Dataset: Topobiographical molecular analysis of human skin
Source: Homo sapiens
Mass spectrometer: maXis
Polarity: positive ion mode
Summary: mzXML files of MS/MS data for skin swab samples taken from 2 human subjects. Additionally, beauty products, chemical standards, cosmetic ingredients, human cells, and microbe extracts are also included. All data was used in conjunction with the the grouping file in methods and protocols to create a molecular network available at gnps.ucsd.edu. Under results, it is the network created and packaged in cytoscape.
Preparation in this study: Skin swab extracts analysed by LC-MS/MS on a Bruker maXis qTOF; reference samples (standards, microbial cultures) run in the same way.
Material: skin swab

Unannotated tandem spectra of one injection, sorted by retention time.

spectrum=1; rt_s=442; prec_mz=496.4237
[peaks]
133.0868,15.9
177.1120,15.4
283.1764,20.8
285.2789,14.2
286.2834,4.1
413.3242,34.4
414.3251,23.4
479.3929,100.0
480.3976,29.6
481.3992,5.5
496.4194,24.0

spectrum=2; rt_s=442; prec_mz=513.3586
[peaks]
133.0990,11.3
142.9382,22.9
245.1405,18.3
311.2575,12.5
371.2582,16.8
376.2687,26.7
397.2707,51.0
398.2757,22.6
455.3120,31.6
456.3189,11.6
510.2568,13.3
511.2998,13.9
511.3358,36.2
513.3526,100.0

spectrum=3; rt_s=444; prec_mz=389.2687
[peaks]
117.0933,9.0
133.0865,51.6
151.0951,9.7
163.1492,8.2
177.1126,21.1
195.1222,48.0
255.2318,12.2
269.2421,9.0
291.3185,7.9
307.2822,8.6
323.8506,7.9
370.7746,7.9
371.2188,7.9
389.2668,100.0

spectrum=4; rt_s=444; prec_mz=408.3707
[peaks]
119.0855,6.8
133.0857,12.2
149.0583,12.4
151.0966,7.6
177.1112,14.0
195.1230,42.4
196.1283,6.8
197.2233,11.4
224.0424,6.5
225.1818,7.0
285.2809,6.6
391.3437,100.0
392.3427,37.1
393.3487,7.0

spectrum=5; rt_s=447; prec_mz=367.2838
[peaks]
199.0308,4.3
325.1689,6.0
365.1352,100.0
365.2643,5.1
367.2827,23.4

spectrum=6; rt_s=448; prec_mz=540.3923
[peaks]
251.2368,4.2
252.2384,5.0
457.3494,100.0
458.3519,45.5
459.3533,8.6
540.3869,10.8

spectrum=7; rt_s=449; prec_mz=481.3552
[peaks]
105.0353,9.4
107.0843,6.5
133.0823,5.4
141.1129,7.2
149.0608,7.6
171.0988,5.6
219.2105,5.7
245.1370,12.0
279.2303,6.5
282.2451,7.6
411.3635,11.9
466.3796,7.4
479.3309,19.6
481.3530,100.0

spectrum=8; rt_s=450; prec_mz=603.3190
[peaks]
142.9384,3.8
151.0319,1.5
195.0592,1.9
239.0884,2.7
243.1177,1.9
244.1240,1.3
265.1023,2.4
334.1554,2.3
337.2021,1.4
479.3414,1.5
483.3641,8.6
499.3621,4.9
523.3604,2.2
603.3144,100.0

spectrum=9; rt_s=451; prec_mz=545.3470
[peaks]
123.0416,68.0
149.0575,9.0
153.0550,16.0
243.1732,18.1
244.1742,9.3
309.2798,20.2
311.1457,39.8
312.1533,10.3
528.4226,44.7
529.4301,12.9
530.4296,9.6
531.4699,13.2
542.2319,11.4
545.3456,100.0

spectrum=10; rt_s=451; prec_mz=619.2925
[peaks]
109.1012,5.6
307.1961,15.0
308.1956,8.2
325.2012,11.3
326.2086,6.9
351.2277,5.2
540.4427,11.4
541.4513,4.2
575.4369,7.6
576.4404,4.9
581.4114,4.9
617.2579,7.2
617.4203,5.4
619.2893,100.0

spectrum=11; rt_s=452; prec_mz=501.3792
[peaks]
95.0878,1.6
133.0832,1.9
227.1280,4.5
245.1384,4.9
295.2447,1.7
299.2541,3.7
309.2770,1.7
321.2401,2.1
469.3565,2.5
487.2958,1.7
498.3688,6.3
499.3054,2.3
499.3637,3.2
501.3752,100.0

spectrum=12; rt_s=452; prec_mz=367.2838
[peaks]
365.1363,100.0
367.2821,98.0

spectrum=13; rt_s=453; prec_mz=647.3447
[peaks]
142.9384,4.2
151.0338,1.5
195.0591,1.7
237.0698,2.4
239.0850,2.8
243.1239,1.3
265.1003,4.1
283.1105,1.7
337.1039,1.4
527.3910,16.9
528.3942,5.1
543.3931,1.7
567.3815,2.4
647.3416,100.0

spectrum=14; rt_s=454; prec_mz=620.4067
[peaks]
327.2022,4.2
523.4184,42.9
524.4208,20.9
525.4235,4.9
540.4454,100.0
541.4503,28.3
542.4546,8.2
545.4028,23.3

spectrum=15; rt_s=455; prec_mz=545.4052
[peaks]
107.0939,2.3
117.0911,2.3
123.0430,5.6
153.0509,3.3
166.1419,2.7
177.1126,2.6
243.1748,3.8
287.1982,3.5
311.1450,6.9
325.1641,3.5
337.2741,3.1
530.4592,3.7
543.3226,3.1
545.4029,100.0

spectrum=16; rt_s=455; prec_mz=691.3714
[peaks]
142.9378,2.2
195.0611,1.5
239.0859,2.8
283.1129,1.6
287.1452,1.8
309.1303,1.5
347.2513,1.3
571.4158,23.3
572.4208,7.0
573.4223,1.7
589.4284,2.0
590.4321,3.5
591.4384,1.7
691.3669,100.0

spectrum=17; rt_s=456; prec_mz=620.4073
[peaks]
265.1667,6.0
523.4187,31.7
524.4244,11.9
540.4450,100.0
541.4485,30.9
542.4551,7.5
545.4025,23.0

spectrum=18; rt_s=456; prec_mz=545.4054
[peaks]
123.0387,6.3
135.0939,6.3
170.9875,6.3
194.1292,6.1
215.1193,6.1
309.2755,9.0
311.1466,11.0
314.2716,7.8
437.3264,8.1
499.3657,6.3
508.0097,7.1
511.3580,13.7
543.3669,7.1
545.4025,100.0

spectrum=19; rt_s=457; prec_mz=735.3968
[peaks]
239.0882,2.7
283.1124,3.5
287.1504,2.7
288.1396,1.5
571.4108,2.7
615.4442,28.6
616.4491,14.8
617.4533,1.8
631.4428,1.6
633.4501,5.3
634.4563,8.4
635.4570,6.9
636.4632,1.4
735.3933,100.0

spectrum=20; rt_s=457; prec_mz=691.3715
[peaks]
142.9382,2.5
237.0713,1.4
239.0887,2.3
265.1003,1.9
283.1098,1.6
329.3002,1.4
571.4171,19.1
572.4209,7.5
573.4167,1.8
589.4265,1.9
590.4286,3.3
611.4735,5.2
612.4747,2.3
691.3665,100.0

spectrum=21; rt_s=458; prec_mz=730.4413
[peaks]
615.4413,4.8
633.4536,100.0
634.4562,36.3
635.4579,9.3

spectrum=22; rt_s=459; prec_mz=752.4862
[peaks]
317.2428,4.1
655.4932,10.4
672.5233,100.0
673.5274,43.0
674.5298,8.5
677.4854,11.1
750.3844,4.0

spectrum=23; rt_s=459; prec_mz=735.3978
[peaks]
151.0336,2.1
239.0848,2.8
309.2745,3.2
571.4036,2.2
615.4424,25.6
616.4471,7.8
631.4281,2.1
633.4553,7.9
634.4570,15.7
635.4570,12.6
655.4948,6.5
656.4968,5.6
733.4612,2.8
735.3903,100.0

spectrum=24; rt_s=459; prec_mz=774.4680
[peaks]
659.4711,4.6
677.4799,100.0
678.4801,31.0
679.4858,8.7

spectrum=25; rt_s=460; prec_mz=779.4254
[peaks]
133.0869,3.3
239.0834,3.4
309.2801,3.6
479.3296,2.9
659.4684,35.8
660.4740,12.4
677.4814,7.1
678.4842,9.3
679.4836,12.6
680.4884,3.0
699.5214,5.1
700.5308,2.9
701.5259,2.9
779.4174,100.0

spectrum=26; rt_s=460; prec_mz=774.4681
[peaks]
659.4690,5.3
673.5341,4.9
677.4801,100.0
678.4821,35.6
679.4823,12.4

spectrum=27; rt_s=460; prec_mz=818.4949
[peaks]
703.4952,4.6
717.5569,5.1
718.5627,5.0
721.5057,100.0
722.5084,39.2
723.5105,7.4

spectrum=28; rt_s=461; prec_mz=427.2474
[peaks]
105.0338,7.6
149.0566,5.0
172.1674,5.5
177.0896,6.6
186.0749,5.5
203.1866,5.2
349.8069,7.6
365.3348,5.9
366.2095,5.5
391.3330,10.0
395.3317,5.0
424.3604,5.7
425.2990,10.7
427.2465,100.0

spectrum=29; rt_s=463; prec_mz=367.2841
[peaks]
141.0932,4.1
365.1351,100.0
367.2803,46.4

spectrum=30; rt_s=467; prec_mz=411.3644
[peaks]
105.0330,16.7
149.0593,65.1
150.0625,14.4
227.2004,100.0
228.2029,20.8
411.3611,34.1

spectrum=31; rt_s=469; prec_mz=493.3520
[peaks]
143.1075,9.4
155.1107,4.6
233.1891,5.1
251.0454,9.6
311.2510,5.7
363.1701,5.5
381.2852,5.1
419.2359,13.9
439.3163,5.8
475.2981,13.7
477.2932,5.0
490.3628,5.7
491.3357,16.3
493.3507,100.0

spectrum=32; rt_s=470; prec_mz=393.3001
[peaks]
94.0571,2.7
125.0406,2.5
139.1502,2.7
149.0599,2.6
191.1705,2.5
199.1452,2.5
212.2330,2.5
309.2144,3.0
345.2316,3.0
351.2472,7.3
370.6978,2.6
377.3310,3.4
391.2788,27.1
393.2964,100.0

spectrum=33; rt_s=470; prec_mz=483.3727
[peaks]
105.0664,8.9
217.1509,5.6
227.1198,5.4
227.1797,5.4
239.1469,9.3
239.2368,17.6
240.1449,5.4
435.3640,9.9
436.3650,7.2
464.3696,6.6
480.3900,9.7
481.2937,8.5
481.3630,67.1
483.3674,100.0

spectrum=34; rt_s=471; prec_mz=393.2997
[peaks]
105.0704,3.2
109.0996,4.4
119.0889,3.5
143.0849,3.3
173.1297,5.1
181.1469,3.2
205.1953,3.6
233.2284,3.6
247.2405,5.5
318.2887,3.2
350.3072,5.8
391.2836,11.3
391.3158,10.2
393.2979,100.0

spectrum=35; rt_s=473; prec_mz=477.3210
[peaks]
105.0297,10.3
119.0833,10.7
125.0910,10.3
142.0807,10.3
159.1133,10.7
163.0765,12.3
166.1368,11.5
185.1214,10.7
195.1056,10.7
231.2045,10.7
287.2381,12.3
423.3466,11.9
442.3600,13.1
477.3185,100.0

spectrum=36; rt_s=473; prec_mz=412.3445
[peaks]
97.0657,6.3
123.0803,23.3
141.0914,100.0
142.0936,17.0
157.0855,7.7
159.0030,4.7
159.0982,6.3
172.1074,6.6
237.2221,7.1
346.1977,8.0
365.1980,5.2
370.1622,5.4
377.3065,16.7
395.3169,5.0

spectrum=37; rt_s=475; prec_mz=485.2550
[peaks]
137.0981,7.9
141.1140,10.6
149.0566,7.9
151.0637,7.9
156.1749,9.2
209.1133,14.0
227.0869,7.9
277.2123,9.6
353.2704,7.9
440.3631,7.9
451.3336,19.9
482.3672,10.3
483.3825,16.8
485.2561,100.0

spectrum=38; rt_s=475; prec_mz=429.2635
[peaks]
84.9075,2.1
108.0591,2.4
119.0847,3.1
157.0869,3.6
199.8924,2.6
218.1661,2.3
233.1239,2.5
355.2794,2.7
395.3655,2.6
413.3765,14.7
414.3871,4.4
427.3060,3.1
427.3677,5.1
429.2615,100.0

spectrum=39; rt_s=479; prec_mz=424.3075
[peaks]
105.0350,31.9
109.1065,4.4
127.0722,4.4
149.0590,56.2
150.0643,4.9
161.1313,5.2
240.1451,4.8
241.2154,100.0
242.2188,12.5
243.2224,4.3
405.3548,4.8

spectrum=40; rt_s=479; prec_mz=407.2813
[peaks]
105.0319,11.2
109.1043,4.7
133.0858,4.4
141.1295,4.4
149.0591,34.9
152.1017,4.0
162.1400,4.7
177.1163,4.2
195.1239,4.4
241.2148,69.1
242.2202,6.9
309.2753,10.3
405.2971,100.0

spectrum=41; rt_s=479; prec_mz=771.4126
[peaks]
116.0606,4.7
365.1363,100.0
366.1385,26.7
367.1498,7.2
405.2943,9.0
429.2615,28.0
430.2648,13.7
431.2579,6.1
450.2783,4.0

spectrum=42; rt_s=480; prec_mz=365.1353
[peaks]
106.0367,2.7
107.0753,1.3
119.0854,1.2
214.0270,1.3
227.2005,4.6
228.2049,4.8
243.0925,2.2
283.2636,1.6
285.1408,2.3
345.2142,1.3
350.8414,1.5
363.2844,13.1
363.3254,1.3
365.1358,100.0

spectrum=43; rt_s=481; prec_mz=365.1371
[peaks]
105.0384,1.9
146.1250,2.5
149.0250,3.2
163.1288,2.8
165.1668,1.8
184.1783,2.4
227.2008,44.1
228.2034,32.8
229.2066,4.3
255.2253,2.5
346.3065,3.3
363.2838,5.4
365.1362,100.0

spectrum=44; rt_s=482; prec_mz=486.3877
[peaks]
112.0788,5.7
173.1288,5.7
201.0860,5.4
211.1077,5.9
241.1906,5.4
241.2184,6.6
271.0526,5.4
313.2678,5.4
405.3542,15.9
406.1982,5.4
417.2776,5.4
451.3546,5.4
467.3693,7.6
486.3842,100.0

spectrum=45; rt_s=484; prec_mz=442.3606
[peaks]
107.0855,11.9
135.0730,17.0
142.0924,12.4
143.1096,17.9
149.0592,34.0
152.9660,11.9
175.1491,12.4
211.0925,14.2
217.1937,18.4
235.2075,12.8
279.2307,49.6
425.3635,17.0
439.3371,19.7
442.3605,100.0

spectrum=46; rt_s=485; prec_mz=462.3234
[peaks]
105.0323,24.0
105.0693,6.2
137.1377,7.0
149.0595,85.9
150.0617,12.1
163.0759,9.8
177.0897,13.4
211.0970,6.8
217.1955,13.8
235.2049,11.9
279.2306,100.0
280.2334,19.4
325.2664,7.7
459.3331,9.1

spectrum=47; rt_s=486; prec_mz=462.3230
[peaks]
105.0343,32.8
149.0582,100.0
150.0604,16.4
176.1401,11.1
209.0795,15.3
211.0998,14.1
235.2060,21.4
279.2325,61.8
280.2318,25.2
309.2719,12.2
325.2709,19.5
443.3573,12.6
459.3213,52.3
460.3260,29.8

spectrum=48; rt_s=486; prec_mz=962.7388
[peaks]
109.0992,6.4
115.1106,11.0
173.1550,15.1
175.1326,6.9
231.1987,8.4
297.1953,7.4
450.3330,6.4
468.2556,8.4
478.3633,6.4
499.3657,6.9
505.3400,6.6
660.0123,7.2
945.6924,12.3
962.7310,100.0

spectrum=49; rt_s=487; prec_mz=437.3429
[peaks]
131.0865,6.4
137.1330,5.9
153.0301,6.1
197.1301,7.1
199.0359,7.6
249.1689,5.9
255.2301,6.1
263.2294,11.6
307.1393,5.9
313.3032,6.1
363.2715,8.7
400.3329,6.8
435.3141,8.5
437.3403,100.0

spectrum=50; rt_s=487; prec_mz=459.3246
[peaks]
119.0899,10.4
145.1235,16.8
149.0556,13.2
150.0609,9.3
169.0999,9.3
217.1950,12.9
326.2812,9.6
381.3513,9.3
423.3369,9.3
439.3665,8.9
452.2721,8.9
456.2600,9.6
456.3110,8.9
459.3194,100.0

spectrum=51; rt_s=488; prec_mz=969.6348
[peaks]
453.3547,5.2
454.3557,4.6
573.3035,100.0
574.3101,27.1
575.3104,5.2
967.6887,18.5

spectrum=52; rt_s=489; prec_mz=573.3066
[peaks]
157.1231,6.1
177.0491,7.4
191.1046,7.7
205.1299,6.9
242.1211,6.1
277.2231,6.6
281.2493,6.1
313.2115,6.6
379.2070,6.3
433.3188,6.1
469.3496,9.1
494.3352,6.1
539.3948,10.2
573.3028,100.0

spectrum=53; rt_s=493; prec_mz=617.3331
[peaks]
142.9388,4.7
177.0492,1.6
227.2037,2.2
239.0862,3.1
265.1034,2.4
287.1479,1.6
405.3004,1.7
497.3827,7.1
498.3829,5.7
513.3721,3.5
537.3677,2.5
538.3774,2.4
615.4210,1.8
617.3301,100.0

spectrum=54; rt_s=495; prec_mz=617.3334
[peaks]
141.1129,3.0
142.9378,4.6
221.0726,2.8
239.0860,5.1
281.2524,2.9
361.2684,4.4
497.3811,15.9
498.3808,4.7
513.3721,7.2
514.3730,3.0
537.3698,4.3
537.4365,3.3
615.4300,3.1
617.3299,100.0

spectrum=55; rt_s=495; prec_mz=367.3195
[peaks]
243.0989,5.3
365.1363,100.0
367.3189,10.2

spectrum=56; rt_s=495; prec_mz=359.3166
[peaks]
105.0334,43.3
106.0362,5.7
109.1075,4.4
163.0761,100.0
164.0789,10.8
199.1845,4.5
241.2164,36.7
242.2213,6.2

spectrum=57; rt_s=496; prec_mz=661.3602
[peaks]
128.1076,2.9
129.0930,2.9
142.9409,3.9
239.0889,4.5
240.0926,3.0
287.1460,5.1
311.3001,4.7
541.4078,15.8
542.4141,5.3
557.4003,5.2
579.2045,3.2
657.4953,3.0
659.4519,6.2
661.3577,100.0

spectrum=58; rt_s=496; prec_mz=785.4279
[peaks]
365.1345,100.0
366.1397,27.9
367.1376,6.1
405.2983,5.6
443.2769,51.6
444.2785,7.3

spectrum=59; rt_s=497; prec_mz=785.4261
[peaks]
251.1643,8.6
297.2125,7.7
365.1349,100.0
366.1375,50.5
367.1475,8.0
443.2217,8.3
443.2762,76.0
444.2757,27.8
521.3939,8.0
581.4128,8.0
650.4131,8.0
691.4932,16.0
691.6093,8.3
783.5836,10.9

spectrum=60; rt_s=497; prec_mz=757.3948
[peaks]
255.2300,14.5
272.1972,15.6
285.1927,11.1
337.1026,74.8
338.1087,21.4
419.3103,21.0
443.2752,100.0
444.2809,31.7
445.2849,11.1
560.5016,11.5
754.5538,12.2
754.6448,11.1
755.0621,12.6
755.5451,13.4
